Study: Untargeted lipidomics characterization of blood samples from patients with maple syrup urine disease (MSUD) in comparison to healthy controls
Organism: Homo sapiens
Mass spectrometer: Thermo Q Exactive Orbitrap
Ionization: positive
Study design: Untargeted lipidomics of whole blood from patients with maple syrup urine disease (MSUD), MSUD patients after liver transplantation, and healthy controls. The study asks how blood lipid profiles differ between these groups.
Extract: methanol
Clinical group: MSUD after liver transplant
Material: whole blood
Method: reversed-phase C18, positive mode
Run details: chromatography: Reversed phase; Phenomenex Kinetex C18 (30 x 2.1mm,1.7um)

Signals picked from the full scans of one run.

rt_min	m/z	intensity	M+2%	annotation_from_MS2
0.20	331.0445	2.2e7	-
0.20	349.0542	9.0e6	-
0.20	337.0490	8.0e6	-
0.20	353.0243	7.5e6	-
0.20	348.0701	5.7e6	-
0.20	350.0151	4.9e6	-
0.20	369.0006	3.6e6	-
0.20	613.1587	3.5e6	-
0.20	371.0362	3.5e6	-
0.20	371.9970	1.2e6	-
0.20	651.1116	8.9e5	-
0.20	387.9709	7.1e5	-
0.22	162.1125	3.6e7	-	C7H16NO3+
0.22	204.1231	3.0e7	-	C9H18NO4+
0.22	241.1547	2.0e7	-	C12H21N2O3+
0.22	144.1019	1.6e7	-
0.22	218.1388	1.2e7	-
0.22	229.1548	9.0e6	-
0.22	146.1176	4.8e6	-
0.22	137.0458	4.2e6	-
0.22	375.0055	2.7e6	-
0.22	219.0267	2.5e6	-
0.22	390.9804	2.1e6	-
0.22	368.0289	1.6e6	-
0.22	408.9922	1.4e6	-
0.22	166.0855	1.3e6	-	C9H12NO2+
0.22	154.0588	1.0e6	-
0.22	405.9849	1.0e6	-
0.22	412.9612	9.5e5	-
0.22	384.0029	8.5e5	-
0.22	188.0707	8.2e5	-
0.22	406.9567	6.9e5	-
0.22	381.0794	6.7e5	-
0.22	396.9873	6.1e5	-
0.22	156.0769	6.0e5	-
0.22	230.9432	4.7e5	-
0.22	205.0972	4.7e5	-
0.24	132.1020	5.9e6	-
0.24	170.0328	5.0e6	-
0.24	201.9338	1.1e6	-
0.24	192.0147	9.3e5	-
0.24	176.0659	9.0e5	-
0.24	207.0144	8.3e5	-
0.24	222.9883	7.9e5	-
0.24	424.9660	7.5e5	-
0.24	180.9040	7.4e5	-
0.24	428.9355	5.6e5	-
0.24	260.0532	4.9e5	-
0.24	246.9171	3.4e5	-
0.24	158.9220	3.2e5	-
0.24	208.9726	2.6e5	-
0.24	216.0147	2.5e5	-
0.26	156.0422	5.3e6	-
0.26	182.0579	4.3e6	-
0.26	208.0137	3.8e6	-
0.26	294.8731	2.6e6	-
0.26	192.0398	2.1e6	-
0.26	196.8778	1.9e6	-
0.26	200.0684	1.8e6	-
0.26	276.9018	1.7e6	-
0.26	166.9508	1.4e6	-
0.26	206.9822	1.2e6	-
0.26	279.1106	1.2e6	-
0.26	207.9888	1.1e6	-
0.26	241.9980	9.9e5	-
0.26	268.9983	8.4e5	-
0.26	186.9953	8.0e5	-
0.26	278.8992	8.0e5	-
0.26	193.9981	6.5e5	-
0.26	285.1000	6.5e5	-
0.26	491.2995	6.5e5	-
0.26	242.0789	6.4e5	-
0.26	290.0165	6.4e5	-
0.26	267.1105	5.5e5	-
0.26	210.0118	5.3e5	-
0.26	150.9769	5.3e5	-
0.26	226.0241	5.2e5	-
0.26	330.9568	5.0e5	-
0.26	174.8959	4.7e5	-
0.26	256.9824	4.6e5	-
0.26	378.2154	4.6e5	-
0.26	296.8710	4.3e5	-
0.26	158.0404	4.1e5	-
0.26	450.8088	4.0e5	-
0.26	448.8116	3.8e5	-
0.26	195.9773	3.4e5	-
0.26	464.7854	3.3e5	-
0.26	548.7859	3.3e5	-
0.26	281.0088	3.1e5	-
0.26	466.7825	3.1e5	-
0.26	546.7885	3.0e5	-
0.26	165.9667	3.0e5	-
0.26	358.9045	2.9e5	-
0.26	151.9511	2.8e5	-
0.26	198.8759	2.6e5	-
0.26	440.9075	2.6e5	-
0.26	257.9927	2.2e5	-
0.28	292.8755	4.9e6	-
0.28	284.9721	4.6e6	-
0.28	212.8517	2.1e6	-
0.28	308.8494	1.9e6	-
0.28	488.8294	1.5e6	-
0.28	570.8322	1.3e6	63
0.28	472.8555	1.3e6	-
0.28	372.0197	1.1e6	-
0.28	310.8469	1.1e6	-
0.28	490.8270	1.0e6	-
0.28	387.9935	1.0e6	-
0.28	258.9356	8.2e5	-
0.28	366.9752	7.9e5	-
0.28	474.8530	7.9e5	-
0.28	554.8586	7.3e5	-
0.28	456.8815	6.9e5	-
0.28	390.8523	6.3e5	-
0.28	374.8784	6.0e5	-
0.28	403.9674	5.6e5	-
0.28	652.8348	5.6e5	-
0.28	346.9306	5.4e5	-
0.28	670.8081	5.4e5	-
0.28	556.8565	4.5e5	-
0.28	654.8342	4.3e5	-
0.28	750.8117	4.1e5	-
0.28	392.8499	3.9e5	-
0.28	305.9904	3.8e5	-
0.28	458.8791	3.7e5	-
0.28	485.9705	3.7e5	-
0.28	538.8846	3.6e5	-
0.28	448.9781	3.5e5	-
0.28	376.8759	3.2e5	-
0.28	210.8726	3.0e5	-
0.28	734.8374	3.0e5	-
0.28	362.9042	2.8e5	-
0.28	492.8252	2.7e5	-
0.28	526.9114	2.6e5	-
0.28	590.8023	2.6e5	-
0.28	231.9884	2.5e5	-
0.28	408.8237	2.5e5	-
0.28	446.9475	2.4e5	-
0.28	636.8609	2.3e5	-
0.30	136.9399	3.0e7	16
0.30	316.9199	2.7e7	22
0.30	234.9169	2.0e7	22
0.30	332.8937	1.8e7	29
0.30	218.9430	1.8e7	15
0.30	300.9459	1.4e7	14
0.30	414.8967	1.1e7	28
0.30	398.9229	8.5e6	23
0.30	496.8997	7.4e6	27
0.30	512.8738	6.6e6	39
0.30	176.8752	5.6e6	-
0.30	594.8765	4.9e6	41
0.30	610.8503	4.6e6	43
0.30	480.9259	4.5e6	21
0.30	382.9490	3.8e6	12
0.30	578.9026	3.5e6	26
0.30	202.9691	3.3e6	-
0.30	528.8476	3.1e6	44
0.30	430.8707	2.8e6	36
0.30	692.8529	2.5e6	48
0.30	160.9013	2.2e6	-
0.30	676.8791	2.1e6	-
0.30	626.8240	2.0e6	43
0.30	708.8267	1.7e6	53
0.30	464.9520	1.4e6	22
0.30	562.9288	1.4e6	26
0.30	774.8557	1.4e6	42
0.30	178.8732	1.3e6	-
0.30	790.8294	1.3e6	56
0.30	274.9093	1.2e6	-
0.30	586.8061	1.1e6	70
0.30	660.9053	1.0e6	33
0.30	340.8811	9.5e5	-
0.30	356.8548	8.9e5	-
0.30	806.8031	8.3e5	-
0.30	678.8776	8.1e5	-
0.30	758.8822	7.9e5	44
0.30	872.8325	7.6e5	44
0.30	290.8832	7.5e5	-
0.30	668.8086	7.1e5	-
0.30	536.8350	6.7e5	-
0.30	888.8063	6.3e5	-
0.30	504.8033	5.8e5	-
0.30	438.8579	5.8e5	-
0.30	324.9071	5.5e5	-
0.30	336.8894	5.4e5	-
0.30	214.8498	5.3e5	-
0.30	684.7821	5.1e5	-
0.30	634.8113	5.1e5	-
0.30	766.7852	4.9e5	-
0.30	724.8000	4.8e5	-
0.30	546.9550	4.7e5	-
0.30	411.2959	4.6e5	-
0.30	808.8020	4.6e5	-
0.30	618.8371	4.6e5	-
0.30	602.7800	4.5e5	-
0.30	506.8009	4.5e5	-
0.30	856.8586	4.4e5	-
0.30	493.1819	4.1e5	-
0.30	520.8611	4.0e5	-
0.30	320.9156	3.9e5	-
